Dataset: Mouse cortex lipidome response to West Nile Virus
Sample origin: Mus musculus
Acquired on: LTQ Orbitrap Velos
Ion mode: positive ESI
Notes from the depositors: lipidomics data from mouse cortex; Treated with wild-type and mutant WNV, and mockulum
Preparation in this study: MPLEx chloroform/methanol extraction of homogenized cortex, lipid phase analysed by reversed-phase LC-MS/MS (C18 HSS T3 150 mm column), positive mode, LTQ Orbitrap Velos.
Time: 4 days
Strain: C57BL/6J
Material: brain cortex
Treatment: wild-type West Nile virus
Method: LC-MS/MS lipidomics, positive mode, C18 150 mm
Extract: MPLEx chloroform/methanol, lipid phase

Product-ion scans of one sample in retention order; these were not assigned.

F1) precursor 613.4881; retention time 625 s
221.192  71,
318.227  44,
355.137  126,
356.062  278,
357.118  314,
358.143  404,
374.057  41,
527.206  293,
537.503  43,
555.575  67,
577.433  748,
580.097  42,
595.400  1000,
596.374  141

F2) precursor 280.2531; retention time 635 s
137.025  27,
151.165  21,
153.129  21,
164.202  27,
165.123  39,
170.212  23,
179.194  23,
198.215  22,
210.235  28,
243.288  25,
244.200  59,
245.187  365,
262.188  143,
263.186  1000

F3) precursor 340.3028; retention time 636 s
128.952  35,
169.095  48,
194.114  168,
206.115  64,
216.096  149,
228.133  59,
240.133  185,
316.223  100,
322.211  659,
324.986  36,
338.206  1000,
340.308  39

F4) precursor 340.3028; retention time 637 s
171.157  26,
194.153  113,
216.081  272,
266.117  22,
267.174  35,
322.170  1000,
323.207  79,
324.164  43,
338.322  350

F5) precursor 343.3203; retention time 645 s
81.004  43,
113.108  52,
182.037  48,
183.130  82,
184.191  46,
187.033  41,
225.072  49,
243.047  125,
279.120  83,
280.225  160,
296.178  84,
311.225  87,
325.159  1000,
326.250  346

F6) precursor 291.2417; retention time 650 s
138.989  44,
150.097  88,
154.036  87,
168.067  40,
178.954  32,
190.110  29,
204.140  61,
235.026  49,
245.169  55,
249.010  30,
255.153  65,
256.108  44,
273.167  126,
274.224  1000

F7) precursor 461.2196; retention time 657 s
109.041  16,
128.953  24,
164.920  21,
165.031  122,
175.088  14,
241.062  33,
297.124  65,
318.242  12,
353.187  579,
405.158  199,
427.320  36,
444.346  26,
461.220  1000

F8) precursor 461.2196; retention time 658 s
164.921  30,
318.371  52,
349.058  40,
353.171  970,
363.328  36,
405.130  1000,
405.917  25,
416.285  27,
417.427  31,
426.386  40,
427.419  47,
429.519  28,
443.289  216,
444.319  392

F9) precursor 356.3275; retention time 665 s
171.897  123,
255.213  225,
256.156  351,
268.016  291,
270.080  163,
296.120  259,
311.196  807,
322.182  158,
324.182  152,
326.296  197,
328.321  135,
338.260  1000,
339.195  292,
354.257  125

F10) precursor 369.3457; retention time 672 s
95.085  68,
105.076  44,
109.102  49,
121.100  39,
122.098  45,
123.116  43,
166.078  74,
213.980  45,
227.045  151,
280.859  42,
313.122  63,
324.924  41,
327.077  1000,
328.083  127

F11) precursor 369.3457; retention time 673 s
226.073  69,
226.991  150,
278.212  87,
280.208  1000,
281.076  117,
283.138  58,
296.297  74,
309.164  59,
313.055  594,
324.231  300,
327.146  379,
333.180  58,
351.225  441,
352.241  151

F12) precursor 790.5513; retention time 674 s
175.151  49,
233.103  55,
291.177  91,
349.290  100,
356.178  34,
495.167  80,
605.526  815,
606.174  49,
649.688  37,
715.512  34,
747.576  42,
769.920  35,
772.216  81,
773.616  1000

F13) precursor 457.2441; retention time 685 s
156.129  334,
157.110  135,
270.220  103,
320.346  98,
321.297  98,
394.385  102,
397.205  124,
399.128  140,
411.295  170,
412.266  178,
426.087  113,
439.313  1000,
440.292  195,
448.847  143

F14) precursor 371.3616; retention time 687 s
110.986  45,
128.964  224,
146.954  197,
172.086  141,
241.075  239,
259.079  1000,
268.189  33,
280.216  81,
294.188  51,
315.081  430,
326.217  138,
328.939  45,
353.276  111,
354.948  364

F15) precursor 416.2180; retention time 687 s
151.111  47,
152.113  33,
172.006  68,
175.014  85,
186.022  62,
221.110  60,
231.077  56,
233.083  87,
234.087  130,
258.083  42,
259.075  50,
315.134  1000,
343.130  55,
371.197  197

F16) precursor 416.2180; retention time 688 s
233.048  64,
234.067  39,
337.141  25,
338.246  66,
354.185  89,
356.267  104,
360.284  58,
371.174  1000,
397.290  64,
398.247  405,
399.197  864

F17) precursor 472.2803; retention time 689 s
236.146  110,
315.266  114,
367.323  78,
370.826  96,
391.038  76,
399.306  788,
409.359  142,
414.337  86,
417.150  89,
427.267  1000,
436.350  125,
454.346  501,
455.328  237,
463.977  105

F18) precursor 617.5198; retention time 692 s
320.075  121,
354.143  50,
375.051  52,
449.366  63,
506.214  53,
519.422  127,
543.501  119,
559.444  48,
572.304  92,
581.547  257,
585.317  69,
599.589  1000,
600.487  596,
608.851  152

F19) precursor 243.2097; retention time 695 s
121.160  157,
131.081  195,
145.146  532,
147.116  160,
149.176  91,
159.190  313,
161.195  410,
173.144  1000,
175.200  207,
187.195  818,
201.256  73,
215.240  124,
225.146  109,
241.229  56

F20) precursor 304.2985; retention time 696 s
170.210  127,
187.056  57,
188.176  60,
206.030  245,
212.237  469,
219.018  81,
220.275  77,
222.065  436,
234.080  84,
248.218  56,
258.210  64,
268.272  210,
286.183  839,
287.991  1000

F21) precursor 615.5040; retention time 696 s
124.937  28,
126.151  27,
128.953  51,
318.223  45,
352.908  28,
462.669  25,
510.205  117,
527.213  120,
528.216  1000,
529.208  29,
539.384  24,
540.006  25,
579.471  96,
597.484  65

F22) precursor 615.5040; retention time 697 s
243.220  23,
320.270  24,
358.192  37,
359.073  54,
509.352  35,
510.265  209,
527.344  144,
528.226  1000,
529.044  21,
539.442  59,
557.504  39,
579.547  47,
584.359  37,
597.506  284

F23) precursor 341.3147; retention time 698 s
91.063  113,
92.942  109,
95.087  138,
109.101  178,
121.112  119,
223.203  119,
245.219  146,
261.219  251,
268.904  141,
269.211  787,
278.243  241,
287.221  1000,
294.008  114,
339.208  239

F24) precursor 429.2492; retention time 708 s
98.984  1000,
149.044  55,
167.054  20,
208.952  508,
318.921  71,
341.017  100,
359.027  156

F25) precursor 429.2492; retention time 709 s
208.965  114,
318.869  1000,
341.013  124,
397.386  22,
411.341  29

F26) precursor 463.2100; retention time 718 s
105.069  61,
127.877  62,
128.953  1000,
129.063  60,
164.920  215,
184.132  72,
201.160  78,
265.851  62,
404.322  66,
428.353  201,
429.331  113,
445.375  78,
446.361  259,
448.169  64

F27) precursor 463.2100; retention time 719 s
164.817  114,
222.108  57,
292.265  59,
330.263  186,
365.251  56,
372.157  55,
374.270  63,
378.118  107,
407.052  280,
417.381  97,
418.290  277,
428.389  122,
445.357  889,
446.318  1000

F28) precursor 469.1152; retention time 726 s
184.011  869,
185.059  55,
298.298  57,
405.187  77,
411.002  55,
413.054  1000,
414.069  143,
423.269  272,
424.330  135,
425.127  31,
450.326  805,
451.297  638,
452.280  129,
460.389  49

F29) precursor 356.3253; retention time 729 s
175.138  74,
191.183  52,
199.978  88,
208.112  86,
251.210  59,
255.099  114,
293.007  59,
296.183  195,
296.815  61,
300.039  150,
311.256  1000,
318.344  177,
327.963  124,
339.180  399

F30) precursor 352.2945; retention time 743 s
95.085  56,
128.953  60,
193.065  70,
194.068  240,
211.764  49,
236.102  50,
260.079  60,
270.243  111,
277.085  237,
278.088  1000,
349.053  47

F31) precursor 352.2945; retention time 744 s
83.096  43,
126.049  59,
222.175  59,
230.189  128,
236.070  55,
253.115  78,
277.206  165,
278.100  1000,
280.263  101,
282.173  52,
294.309  98,
296.214  194,
327.239  48,
334.286  274

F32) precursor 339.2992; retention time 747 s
110.991  114,
133.066  136,
147.179  144,
164.092  307,
214.938  137,
225.037  425,
239.278  191,
250.257  166,
253.948  147,
265.210  188,
283.242  650,
293.334  613,
294.342  717,
321.210  1000

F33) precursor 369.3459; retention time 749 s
280.250  71,
296.215  1000,
306.316  83,
309.280  60,
310.378  133,
311.207  55,
313.113  530,
323.302  191,
324.219  517,
327.074  352,
333.309  73,
335.259  82,
351.238  570,
352.202  150

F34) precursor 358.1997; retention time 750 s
115.060  21,
245.310  22,
246.268  26,
257.194  29,
295.230  32,
313.060  1000,
313.818  35,
324.225  107,
339.271  21,
340.261  155,
341.263  43

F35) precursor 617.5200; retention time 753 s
94.015  36,
123.123  28,
128.954  58,
185.910  31,
260.735  33,
302.232  205,
313.115  39,
320.243  1000,
338.255  60,
530.234  38,
552.441  32,
581.487  629,
595.641  33,
599.498  297

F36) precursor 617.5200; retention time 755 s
200.020  20,
302.200  26,
320.323  52,
503.449  23,
530.293  27,
543.088  23,
557.353  22,
581.481  831,
582.302  26,
585.317  21,
599.501  1000,
600.425  155

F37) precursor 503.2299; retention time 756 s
135.117  12,
149.037  14,
165.031  31,
217.098  534,
224.088  129,
297.124  29,
315.134  26,
353.187  158,
371.196  27,
391.110  14,
429.221  13,
447.168  467,
476.225  19,
503.231  1000

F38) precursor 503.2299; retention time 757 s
216.962  114,
224.041  169,
353.141  88,
391.160  21,
427.388  26,
429.259  21,
445.271  27,
447.124  1000,
458.402  44,
476.165  58,
485.278  146,
486.283  68

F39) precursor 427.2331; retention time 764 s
111.011  36,
128.924  192,
141.050  21,
269.165  1000,
287.086  226,
342.201  145,
381.291  30,
409.112  69,
410.188  29

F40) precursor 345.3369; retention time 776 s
173.124  203,
180.195  164,
222.145  138,
232.145  181,
246.139  126,
263.043  166,
282.304  463,
298.164  664,
300.960  132,
313.300  996,
314.199  600,
327.241  1000,
328.248  189,
329.393  148

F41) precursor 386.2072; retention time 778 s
313.143  500,
314.161  25,
323.076  23,
341.167  73,
367.253  21,
368.418  173,
369.103  1000

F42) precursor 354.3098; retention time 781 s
103.098  675,
175.055  163,
267.057  65,
269.834  60,
274.175  59,
284.250  63,
296.238  1000,
308.311  72,
309.283  213,
310.177  66,
318.274  745,
319.316  70,
336.296  518,
337.250  236

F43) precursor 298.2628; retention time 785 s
245.306  22,
263.235  113,
280.143  177,
281.213  1000

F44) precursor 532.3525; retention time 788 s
319.109  40,
375.171  1000,
431.234  803,
487.296  294,
532.354  52

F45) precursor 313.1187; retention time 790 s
159.014  146,
187.109  71,
215.069  1000,
257.101  134

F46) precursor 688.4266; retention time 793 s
309.229  45,
320.206  1000,
336.292  44,
390.302  86,
431.057  107,
432.493  46,
433.251  109,
503.374  129,
529.398  41,
583.881  43,
630.647  55,
652.324  56,
670.391  252,
671.503  365

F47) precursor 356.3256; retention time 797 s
156.097  78,
255.313  76,
256.142  317,
276.254  80,
279.155  128,
283.231  197,
284.178  234,
297.287  137,
298.942  86,
300.366  84,
311.263  1000,
312.219  259,
338.236  832,
340.017  104

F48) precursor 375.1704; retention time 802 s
263.046  483,
319.109  1000,
375.171  542

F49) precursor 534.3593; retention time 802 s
106.862  20,
319.098  27,
321.119  28,
375.173  126,
376.174  712,
377.177  865,
432.237  364,
433.240  1000,
444.707  22,
488.295  56,
489.302  491,
534.355  74

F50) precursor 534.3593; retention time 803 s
432.259  87,
433.244  165,
488.475  219,
489.332  1000

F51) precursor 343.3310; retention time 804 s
143.103  22,
161.178  124,
191.072  85,
243.220  85,
261.275  165,
280.298  1000,
283.066  142,
287.340  181,
291.287  42,
297.191  243,
307.344  139,
325.230  760,
327.029  65

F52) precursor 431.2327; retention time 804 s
208.888  26,
318.875  172,
320.856  345,
375.101  1000

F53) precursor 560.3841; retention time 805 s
266.252  177,
359.230  216,
403.239  604,
476.022  376,
489.469  166,
501.260  307,
503.821  288,
515.398  557,
516.517  1000,
523.576  197,
526.411  169,
529.340  206,
543.122  745,
544.121  660

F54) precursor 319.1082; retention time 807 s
263.001  1000,
302.219  29

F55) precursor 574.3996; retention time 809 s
367.231  100,
387.347  106,
388.346  86,
389.166  135,
487.307  912,
489.192  106,
511.352  177,
516.249  682,
528.061  81,
529.345  1000,
534.288  189,
542.303  117,
556.201  618,
557.291  361

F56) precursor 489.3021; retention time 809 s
319.109  38,
320.112  157,
321.115  158,
375.171  95,
376.175  642,
377.177  1000,
432.238  50,
433.240  168

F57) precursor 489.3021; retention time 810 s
375.143  21,
376.325  85,
377.216  169,
432.219  318,
433.226  1000,
433.891  89,
471.554  21

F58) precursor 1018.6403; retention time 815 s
531.312  560,
532.251  1000,
532.997  131,
632.356  43,
640.467  43,
721.509  96,
732.511  53,
856.128  39,
879.495  34,
930.806  34,
933.397  156,
960.599  75,
976.590  34,
988.871  44

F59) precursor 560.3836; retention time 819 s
214.022  273,
264.187  250,
281.214  268,
435.341  293,
461.362  221,
463.260  233,
472.043  324,
487.367  323,
497.250  366,
515.448  765,
528.019  237,
541.250  250,
542.765  1000,
551.001  221

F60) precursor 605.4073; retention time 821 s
247.191  100,
265.255  121,
267.226  61,
471.891  53,
531.652  133,
546.329  196,
547.411  1000,
548.290  49,
549.324  95,
560.350  114,
569.393  90,
570.669  53,
587.395  247,
588.562  58

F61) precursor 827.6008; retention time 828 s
341.182  1000,
511.512  150,
531.228  512,
532.378  467,
544.193  131,
549.187  147,
642.612  239,
743.276  301,
768.068  197,
769.018  158,
771.043  152,
782.722  152,
809.646  366,
810.455  248

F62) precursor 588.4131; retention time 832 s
294.226  105,
487.357  207,
489.239  128,
498.455  272,
525.459  336,
527.297  175,
531.276  375,
543.404  339,
545.038  157,
553.113  409,
556.524  116,
569.492  87,
570.496  968,
571.416  1000

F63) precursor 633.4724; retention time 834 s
331.663  62,
336.149  107,
447.135  72,
461.683  81,
531.247  65,
533.383  62,
548.162  101,
559.461  139,
562.991  70,
588.162  1000,
588.964  72,
615.350  504,
616.522  98,
631.428  98

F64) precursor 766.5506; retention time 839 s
121.065  44,
131.070  27,
133.086  200,
147.080  21,
165.091  40,
177.112  39,
247.205  100,
291.231  155,
319.109  81,
375.171  1000,
431.234  362,
487.296  70,
668.476  32

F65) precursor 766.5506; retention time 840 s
280.214  38,
375.111  43,
431.192  195,
487.254  1000,
749.510  227

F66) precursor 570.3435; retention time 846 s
104.107  56,
125.000  52,
184.073  1000,
185.077  339,
186.077  192

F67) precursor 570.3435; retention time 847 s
183.954  484,
184.924  232,
185.940  117,
385.334  106,
483.315  20,
514.185  22,
550.438  48,
551.477  84,
552.320  1000,
553.473  58,
570.347  60

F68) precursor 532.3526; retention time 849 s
319.110  23,
320.113  31,
375.171  534,
376.174  1000,
431.233  258,
432.237  937,
487.296  30,
488.299  371

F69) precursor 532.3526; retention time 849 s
431.221  55,
432.222  215,
487.571  168,
488.323  1000

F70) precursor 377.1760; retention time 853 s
117.069  30,
263.046  82,
264.049  334,
265.051  451,
319.108  35,
320.112  356,
321.114  1000,
377.177  553

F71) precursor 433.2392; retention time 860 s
98.984  1000,
208.952  215,
210.950  278,
212.946  30,
320.918  36,
321.115  23,
322.915  34,
376.173  25,
377.088  20,
377.177  85

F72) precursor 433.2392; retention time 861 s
320.864  172,
322.994  89,
375.132  20,
376.160  315,
377.170  1000

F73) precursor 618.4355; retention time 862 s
291.328  71,
401.346  93,
410.402  42,
438.085  45,
528.425  34,
531.276  88,
533.399  177,
550.713  50,
556.353  110,
559.428  90,
573.471  1000,
575.352  76,
600.927  74,
601.729  48

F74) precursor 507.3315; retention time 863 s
147.031  173,
248.129  109,
289.935  241,
383.289  1000,
489.379  200,
490.288  353

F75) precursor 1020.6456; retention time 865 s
425.235  107,
531.235  484,
532.335  435,
533.322  1000,
534.425  144,
690.407  146,
738.869  126,
880.443  190,
920.834  107,
933.742  108,
934.404  203,
935.619  127,
1002.892  275,
1003.629  168

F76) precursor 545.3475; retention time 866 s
183.994  1000,
184.985  106,
526.375  825,
527.347  482

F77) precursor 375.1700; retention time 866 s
263.046  482,
319.109  1000,
375.171  544

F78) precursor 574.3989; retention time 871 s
336.243  44,
389.346  866,
403.344  66,
431.295  138,
433.426  54,
458.187  39,
485.369  40,
487.237  820,
516.451  66,
518.202  40,
529.352  1000,
530.196  83,
539.519  50,
556.282  218

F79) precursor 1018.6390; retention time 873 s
506.590  35,
509.379  30,
531.296  801,
532.272  1000,
532.999  124,
534.014  29,
611.407  40,
732.534  26,
821.444  26,
929.298  39,
933.585  43,
961.895  28,
978.155  34,
984.551  38

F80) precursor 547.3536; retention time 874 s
103.852  27,
104.107  43,
106.861  29,
133.085  48,
184.073  1000,
185.076  429,
186.077  601,
187.081  110,
292.232  40,
319.087  30,
375.143  30,
376.180  36,
431.225  43,
432.237  39

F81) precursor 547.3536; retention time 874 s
184.070  515,
185.005  237,
186.073  336,
187.033  55,
264.055  33,
292.232  28,
407.217  24,
449.296  25,
487.327  183,
488.352  105,
505.366  186,
528.407  33,
529.298  1000,
530.322  568

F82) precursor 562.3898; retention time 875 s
206.980  200,
222.210  198,
284.001  138,
316.178  156,
362.258  213,
422.124  278,
499.449  688,
502.313  364,
503.339  327,
517.463  269,
529.534  247,
544.258  1000,
545.266  336,
553.824  387

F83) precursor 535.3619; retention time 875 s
236.905  28,
270.103  36,
272.801  32,
375.173  34,
376.174  328,
377.177  928,
378.180  754,
431.217  34,
432.237  119,
433.240  526,
434.243  1000,
435.473  29,
489.304  97,
490.305  403

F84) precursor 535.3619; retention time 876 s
432.295  31,
433.213  55,
434.223  141,
489.309  251,
490.278  1000,
491.474  34

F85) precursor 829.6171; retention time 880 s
465.251  242,
467.845  249,
528.541  273,
531.247  968,
532.265  1000,
656.798  553,
729.170  191,
742.534  551,
743.352  466,
766.657  275,
783.722  209,
786.595  252,
795.486  200,
811.625  390

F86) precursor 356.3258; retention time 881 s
101.993  22,
108.993  32,
168.021  23,
227.127  41,
227.282  31,
235.061  25,
249.988  34,
285.010  50,
286.008  115,
320.255  1000

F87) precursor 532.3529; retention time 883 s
319.109  39,
375.171  1000,
431.233  814,
487.296  293,
532.353  51

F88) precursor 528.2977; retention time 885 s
181.051  1000,
237.017  432,
385.249  120,
387.457  693,
510.577  916,
520.280  815

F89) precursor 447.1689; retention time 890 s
161.036  648,
175.015  21,
179.046  241,
241.062  48,
259.012  116,
335.044  597,
391.106  1000,
447.169  408

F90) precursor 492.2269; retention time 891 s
161.036  326,
179.046  109,
195.036  20,
241.062  25,
259.012  117,
335.044  385,
391.106  1000,
447.169  804

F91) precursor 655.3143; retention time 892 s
167.979  20,
181.025  85,
227.046  31,
231.077  32,
283.108  99,
313.119  289,
369.181  472,
487.127  128,
509.203  49,
543.189  1000,
570.255  214,
599.252  969,
655.314  292
